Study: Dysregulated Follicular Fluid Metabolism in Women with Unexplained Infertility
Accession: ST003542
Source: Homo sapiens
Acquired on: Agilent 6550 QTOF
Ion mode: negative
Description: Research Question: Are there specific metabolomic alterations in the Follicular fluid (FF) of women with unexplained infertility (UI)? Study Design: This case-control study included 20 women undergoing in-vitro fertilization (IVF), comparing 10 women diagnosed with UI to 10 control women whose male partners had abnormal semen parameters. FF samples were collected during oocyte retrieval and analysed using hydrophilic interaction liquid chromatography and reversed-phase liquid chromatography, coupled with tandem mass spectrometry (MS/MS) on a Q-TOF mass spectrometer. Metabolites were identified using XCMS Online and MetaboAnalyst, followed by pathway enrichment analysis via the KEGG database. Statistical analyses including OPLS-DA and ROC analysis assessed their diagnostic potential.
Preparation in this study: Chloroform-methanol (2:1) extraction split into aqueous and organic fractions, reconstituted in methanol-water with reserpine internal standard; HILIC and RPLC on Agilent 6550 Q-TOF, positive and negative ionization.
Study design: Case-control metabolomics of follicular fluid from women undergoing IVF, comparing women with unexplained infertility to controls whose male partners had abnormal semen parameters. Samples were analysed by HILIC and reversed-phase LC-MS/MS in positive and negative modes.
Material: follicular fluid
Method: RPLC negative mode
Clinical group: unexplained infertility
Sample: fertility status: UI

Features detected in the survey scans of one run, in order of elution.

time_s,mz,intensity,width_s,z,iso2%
397,343.2444,9.1e2,14,-,-
397,585.0025,8.6e2,21,-,-
397,419.2054,8.6e2,10,-,-
397,221.1491,5.9e2,11,-,-
398,304.9870,2.8e3,127,-,-
398,432.9947,2.2e3,16,-,-
398,176.8311,1.7e3,27,-,-
398,444.9976,1.5e3,38,-,-
398,156.9199,1.4e3,163,-,-
398,416.2171,1.3e3,25,-,-
398,197.0013,9.5e2,23,-,-
398,200.9963,8.4e2,45,-,-
398,238.8934,5.8e2,18,-,-
398,513.2649,5.5e2,10,-,-
398,350.8496,5.0e2,17,-,-
399,437.1354,2.9e3,48,1,-
399,455.0048,2.0e3,82,-,-
399,158.8926,1.1e3,47,-,-
399,143.8860,1.0e3,100,-,-
399,294.9902,9.5e2,7,-,-
399,258.9972,9.5e2,22,-,-
399,162.0182,9.3e2,198,-,-
399,455.1692,8.9e2,19,-,-
399,293.1209,6.0e2,10,-,-
399,500.2712,5.7e2,12,-,-
400,377.2522,2.6e3,32,1,44
400,396.9974,2.2e3,38,-,-
400,459.0000,1.5e3,66,-,-
400,198.9538,1.2e3,82,-,-
400,557.0187,1.2e3,9,-,-
400,627.0168,5.5e2,17,-,-
401,439.1756,1.3e3,6,-,-
401,162.9990,1.2e3,99,-,-
401,451.1715,9.3e2,18,-,-
401,157.8614,8.9e2,64,-,-
401,269.1249,8.4e2,51,-,-
401,168.9901,8.1e2,54,-,-
401,583.2891,7.6e2,9,-,-
401,607.0144,7.0e2,7,-,-
401,519.1989,6.7e2,8,-,-
404,300.9946,1.4e3,15,-,-
404,581.2875,1.3e3,8,-,-
404,539.0119,1.2e3,52,-,-
404,173.8360,9.1e2,27,-,-
404,307.1885,8.7e2,25,-,-
404,495.2467,6.1e2,15,-,-
404,328.1639,5.8e2,24,-,-
404,246.9019,4.8e2,12,-,-
407,345.2627,1.7e3,16,-,-
407,309.2045,1.7e3,77,-,-
407,379.2229,1.3e3,16,-,-
407,256.9826,1.1e3,25,-,-
407,577.0201,1.1e3,23,-,-
407,236.9870,8.6e2,12,-,-
407,262.7820,7.5e2,58,-,-
408,483.2718,2.9e3,16,-,-
408,549.0115,1.6e3,32,-,-
408,565.0105,1.5e3,11,-,-
408,288.9952,1.1e3,40,-,-
408,270.9791,1.0e3,10,-,-
408,285.1154,8.6e2,22,-,-
408,619.0151,6.5e2,16,-,-
409,352.9906,1.9e3,71,-,-
409,309.1983,1.6e3,21,-,-
409,306.9933,1.5e3,15,-,-
409,331.2456,1.3e3,42,-,-
409,464.2984,1.1e3,24,-,-
409,427.2091,1.1e3,17,-,-
409,285.2046,9.9e2,47,-,-
409,605.0159,8.3e2,15,-,-
409,337.2368,7.9e2,29,-,-
409,391.1813,7.3e2,25,-,-
409,629.0197,6.9e2,13,-,-
410,327.1619,2.6e3,55,-,-
410,398.9979,2.0e3,60,-,-
410,525.0129,1.4e3,26,-,-
410,345.1848,8.7e2,29,-,-
410,437.2041,8.7e2,19,-,-
410,346.8899,6.3e2,16,-,-
410,398.2530,5.6e2,14,-,-
411,358.9917,2.1e3,148,-,-
411,325.1996,1.7e3,24,-,-
411,140.9171,1.4e3,87,-,-
411,258.9918,1.1e3,23,-,-
411,453.1959,9.5e2,18,-,-
411,527.1923,5.4e2,14,-,-
412,330.9910,2.2e3,7,-,-
412,148.8896,1.9e3,127,-,-
412,511.2852,1.6e3,19,-,-
412,555.0113,1.5e3,42,-,-
412,150.8604,1.4e3,70,-,-
412,241.1785,1.3e3,44,-,-
412,509.2662,1.2e3,33,-,-
412,224.9947,1.1e3,152,-,-
412,343.2460,1.1e3,66,-,-
412,160.9145,1.1e3,54,-,-
412,193.0849,9.5e2,140,-,-
412,176.9963,9.4e2,140,-,-
412,615.0213,8.6e2,13,-,-
412,133.8858,6.0e2,23,-,-
412,525.2147,5.7e2,6,-,-
414,447.1311,3.6e3,37,1,-
414,713.4697,2.5e3,12,-,-
414,338.9925,1.9e3,139,-,-
414,571.0020,1.6e3,24,-,-
414,364.9947,1.6e3,32,-,-
414,715.4707,1.3e3,11,-,-
414,166.9919,1.2e3,71,-,-
414,115.9194,1.2e3,63,-,-
414,270.9853,1.1e3,25,-,-
414,603.0197,1.0e3,22,-,-
414,178.9232,6.5e2,21,-,-
414,143.8644,6.3e2,12,-,-
419,370.9935,2.1e3,33,-,-
419,483.0012,2.1e3,39,-,-
419,282.9827,1.9e3,71,-,-
419,254.9883,1.8e3,27,-,-
419,158.9174,1.7e3,151,-,-
419,625.3175,1.5e3,11,-,-
419,230.9859,1.5e3,35,-,-
419,131.8882,1.5e3,106,-,-
419,446.2872,1.3e3,39,-,-
419,176.9247,1.0e3,115,-,-
419,206.9994,7.8e2,30,-,-
419,637.0238,7.4e2,22,-,-
419,359.2434,6.2e2,29,-,-
422,375.1836,1.2e3,26,-,-
422,130.9913,1.1e3,154,-,-
422,140.9500,9.8e2,79,-,-
422,132.9183,9.4e2,21,-,-
422,257.0018,8.7e2,50,-,-
422,223.1680,8.5e2,32,-,-
422,171.8333,8.0e2,62,-,-
422,174.9209,7.9e2,35,-,-
422,236.8957,7.2e2,50,-,-
422,254.7677,6.1e2,11,-,-
423,354.9854,2.6e3,29,-,-
423,501.0077,2.3e3,53,-,-
423,495.0059,2.1e3,38,-,-
423,281.1198,1.9e3,57,-,-
423,272.9942,1.6e3,79,-,-
423,347.1945,1.5e3,75,-,-
423,349.2063,1.5e3,56,-,-
423,294.9819,1.3e3,30,-,-
423,142.9917,9.8e2,111,-,-
423,233.0016,8.6e2,41,-,-
423,186.8745,8.0e2,21,-,-
423,441.1558,7.9e2,26,-,-
423,299.1051,6.9e2,30,-,-
423,225.8424,6.4e2,36,-,-
425,342.9873,2.6e3,203,-,-
425,356.9908,2.3e3,67,-,-
425,364.9907,2.0e3,111,-,-
425,267.1938,1.9e3,53,-,-
425,246.9950,1.4e3,26,-,-
425,320.9902,1.4e3,79,-,-
425,381.2328,9.3e2,21,-,-
425,373.1763,7.5e2,14,-,-
425,381.9830,6.6e2,29,-,-
425,393.1820,5.8e2,23,-,-
429,338.9963,1.6e3,28,-,-
429,141.8885,1.5e3,80,-,-
429,293.1225,1.4e3,48,-,-
429,194.9880,1.4e3,68,-,-
429,274.9919,1.2e3,46,-,-
429,291.0039,1.2e3,31,-,-
429,138.9193,1.2e3,73,-,-
429,495.3298,1.1e3,35,-,-
429,222.9948,1.1e3,32,-,-
429,143.0486,1.1e3,46,-,-
429,283.0203,1.1e3,50,-,-
429,453.1904,9.5e2,14,-,-
429,176.8847,8.9e2,53,-,-
429,141.8680,8.2e2,27,-,-
429,489.2416,7.4e2,37,-,-
429,438.1992,6.4e2,27,-,-
429,173.8303,6.2e2,42,-,-
432,479.2531,2.8e3,65,1,-
432,348.9918,2.4e3,238,-,-
432,352.9886,2.0e3,152,-,-
432,607.2626,1.5e3,32,-,-
432,178.8801,1.1e3,40,-,-
432,194.8930,1.1e3,54,-,-
432,144.9909,9.1e2,37,-,-
432,489.3020,6.0e2,17,-,-
435,368.9915,2.8e3,137,-,-
435,374.9902,2.8e3,123,-,-
435,152.8823,2.6e3,150,-,-
435,398.9936,2.5e3,35,-,-
435,354.9895,2.5e3,73,-,-
435,350.9941,2.1e3,145,-,-
435,344.9916,1.6e3,40,-,-
435,332.9873,1.5e3,66,-,-
435,244.9828,1.4e3,62,-,-
435,208.9859,1.0e3,14,-,-
435,653.2693,9.4e2,25,-,-
435,505.0886,7.3e2,32,-,-
435,126.9032,5.6e2,16,-,-
439,366.9876,2.7e3,88,-,-
439,384.9936,2.5e3,202,-,-
439,376.9926,2.3e3,236,-,-
439,129.8916,1.8e3,95,-,-
439,218.9875,1.6e3,135,-,-
439,320.1893,1.5e3,57,-,-
439,437.1928,1.5e3,28,-,-
439,377.2011,1.3e3,29,-,-
439,339.1617,1.2e3,50,-,-
439,301.2354,1.2e3,11,-,-
439,465.1662,8.3e2,33,-,-
441,400.9957,3.1e3,146,-,-
441,340.9870,2.7e3,112,-,-
441,495.2894,2.7e3,31,-,-
441,453.1458,2.4e3,39,1,-
441,293.1753,2.4e3,63,-,-
441,455.1519,2.0e3,12,-,-
441,244.9882,1.6e3,39,-,-
441,277.1433,1.5e3,64,-,-
441,377.0835,1.2e3,101,-,-
441,188.9959,8.3e2,43,-,-
444,472.9997,3.2e3,154,-,-
444,456.9979,2.8e3,55,-,-
444,370.9884,1.8e3,49,-,-
444,222.9995,1.3e3,22,-,-
444,274.9949,1.2e3,32,-,-
444,493.3150,1.1e3,30,-,-
444,210.9963,8.5e2,25,-,-
444,197.0002,8.5e2,12,-,-
447,412.9942,3.0e3,76,-,-
447,341.1773,2.7e3,46,1,-
447,394.9936,2.5e3,113,-,-
447,362.9962,2.3e3,146,-,-
447,345.2575,2.3e3,35,-,-
447,619.3281,1.3e3,27,-,-
447,196.9842,1.0e3,18,-,-
447,399.2862,9.5e2,22,-,-
447,234.9945,8.7e2,53,-,-
447,168.9907,8.6e2,38,-,-
451,505.0030,3.2e3,158,-,-
451,444.9889,3.0e3,60,-,-
451,458.9953,2.7e3,132,-,-
451,287.2196,2.6e3,38,-,-
451,249.1501,2.3e3,63,-,-
451,415.2799,1.8e3,30,-,-
451,320.9880,1.4e3,21,-,-
451,238.9900,9.7e2,50,-,-
451,285.2063,8.5e2,32,-,-
451,184.8772,7.0e2,39,-,-
454,386.9910,2.8e3,144,-,-
454,322.9932,2.7e3,181,-,-
454,498.2854,2.5e3,36,1,-
454,372.9943,2.5e3,293,-,-
454,388.9892,2.3e3,43,-,-
454,337.2309,2.2e3,30,-,-
454,413.2097,1.6e3,41,-,-
454,506.2619,1.5e3,26,-,-
454,493.2762,1.5e3,59,-,-
454,375.0460,1.4e3,32,-,-
454,319.1352,1.3e3,43,-,-
454,270.9810,1.3e3,38,-,-
454,493.1838,1.1e3,71,-,-
454,379.2153,1.1e3,46,-,-
454,537.9772,1.0e3,29,-,-
454,373.2052,8.0e2,16,-,-
454,291.1948,7.0e2,18,-,-
457,438.9961,3.3e3,112,-,-
457,432.9980,3.0e3,155,-,-
457,449.0002,2.8e3,80,-,-
457,346.9906,1.9e3,42,-,-
457,272.9965,1.6e3,42,-,-
457,463.2534,1.4e3,53,-,-
457,425.2029,1.3e3,60,-,-
457,285.1310,1.1e3,26,-,-
462,450.9953,3.3e3,92,-,-
462,537.0075,3.3e3,107,-,-
462,396.9934,3.1e3,147,-,-
462,551.0077,3.0e3,207,-,-
462,440.9960,2.8e3,155,-,-
462,360.9928,2.6e3,241,-,-
462,136.8620,2.0e3,82,-,-
462,334.9910,2.0e3,176,-,-
462,240.9896,1.8e3,102,-,-
462,327.2168,1.5e3,20,-,-
462,665.0141,1.4e3,24,-,-
462,250.9928,1.2e3,67,-,-
462,377.0422,1.2e3,28,-,-
462,200.8037,1.1e3,116,-,-
462,305.1187,9.5e2,42,-,-
462,353.0947,8.2e2,42,-,-
465,490.9967,3.4e3,125,-,-
465,378.9902,3.1e3,108,-,-
465,476.9990,3.1e3,118,-,-
465,325.1026,2.8e3,35,-,-
465,250.1434,2.7e3,43,-,-
465,428.9954,2.7e3,115,-,-
465,491.1689,2.6e3,83,-,-
465,402.9959,2.1e3,117,-,-
465,300.9931,2.0e3,84,-,-
465,361.2327,1.6e3,20,-,-
465,466.2742,1.2e3,36,-,-
465,359.0675,1.2e3,28,-,-
465,225.1838,1.1e3,35,-,-
465,260.9901,1.0e3,31,-,-
465,203.7971,8.3e2,109,-,-
467,418.9939,3.8e3,120,-,-
467,523.0002,3.5e3,108,-,-
467,434.9957,3.5e3,227,-,-
467,398.9922,3.3e3,81,-,-
467,412.9981,3.2e3,73,-,-
467,517.0005,2.9e3,240,-,-
467,327.2516,2.6e3,30,-,-
467,414.9953,2.5e3,284,-,-
467,328.9867,2.4e3,163,-,-
467,351.2260,1.8e3,22,-,-
467,640.3957,1.5e3,25,-,-
467,653.0155,1.3e3,17,-,-
467,361.0654,1.3e3,21,-,-
467,198.9807,1.1e3,21,-,-
471,456.9948,3.5e3,72,-,-
471,468.9948,3.2e3,76,-,-
471,482.9980,3.2e3,116,-,-
471,454.9969,3.2e3,115,-,-
471,569.0079,3.1e3,138,-,-
471,462.9975,3.0e3,124,-,-
471,410.9933,3.0e3,128,-,-
471,499.0007,3.0e3,237,-,-
471,444.9963,2.9e3,70,-,-
471,605.0132,2.5e3,40,-,-
471,511.2721,2.4e3,57,-,-
471,370.9948,1.8e3,33,-,-
471,332.9924,1.8e3,87,-,-
471,411.0463,1.6e3,28,-,-
471,363.2528,1.5e3,21,-,-
471,252.9904,1.5e3,140,-,-
475,416.9968,3.7e3,111,-,-
475,449.2520,3.7e3,31,-,-
475,415.0639,3.3e3,39,-,-
475,532.9984,3.3e3,69,-,-
475,565.0096,3.3e3,176,-,-
475,672.4019,3.2e3,34,1,-
475,488.9973,3.2e3,126,-,-
475,464.9982,3.2e3,134,-,-
475,392.9907,3.0e3,137,-,-
475,502.9972,3.0e3,124,-,-
475,573.0069,2.9e3,217,-,-
475,545.0061,2.9e3,82,-,-
475,404.9923,2.8e3,111,-,-
475,561.0058,2.7e3,140,-,-
475,585.2853,2.7e3,27,-,-
475,571.0074,2.7e3,191,-,-
475,420.9973,2.7e3,100,-,-
475,346.9930,2.1e3,198,-,-
475,180.9886,1.6e3,167,-,-
475,363.2282,1.5e3,16,-,-
475,176.8319,1.4e3,74,-,-
475,186.9974,1.1e3,130,-,-
475,905.4240,9.1e2,19,-,-
478,508.9994,3.3e3,126,-,-
478,549.0041,3.3e3,228,-,-
478,424.9942,3.2e3,106,-,-
478,567.0046,3.1e3,224,-,-
478,436.9951,3.0e3,118,-,-
478,500.9974,3.0e3,85,-,-
478,511.0023,2.9e3,134,-,-
478,452.9958,2.8e3,141,-,-
478,448.9931,2.8e3,95,-,-
478,553.0057,2.8e3,212,-,-
478,408.9937,2.8e3,130,-,-
478,497.0002,2.6e3,58,-,-
478,607.0112,2.6e3,220,-,-
478,593.0101,2.5e3,223,-,-
478,492.9954,2.4e3,54,-,-
478,292.9866,1.8e3,179,-,-
478,284.9938,1.8e3,151,-,-
478,269.2100,1.7e3,69,-,-
478,653.0240,1.6e3,19,-,-
478,112.9842,1.6e3,83,-,-
478,262.9932,1.5e3,90,-,-
478,146.9860,1.3e3,127,-,-
478,329.1874,1.3e3,35,-,-
478,685.0277,1.3e3,44,-,-
478,333.1502,1.1e3,36,-,-
478,669.2348,1.1e3,23,-,-
482,587.0094,3.4e3,99,-,-
482,583.0097,3.2e3,204,-,-
482,474.9982,3.2e3,125,-,-
482,470.9975,3.2e3,119,-,-
482,577.0101,3.0e3,227,-,-
482,579.0098,2.9e3,223,-,-
482,515.0035,2.8e3,122,-,-
482,539.0006,2.8e3,222,-,-
482,446.9954,2.7e3,132,-,-
482,519.0048,2.6e3,160,-,-
482,621.0112,2.6e3,205,-,-
482,521.0013,2.5e3,139,-,-
482,302.9909,1.8e3,31,-,-
482,655.0122,1.7e3,28,-,-
482,248.9916,1.7e3,95,-,-
482,308.9934,1.7e3,122,-,-
482,639.3087,1.6e3,31,-,-
482,270.9835,1.6e3,36,-,-
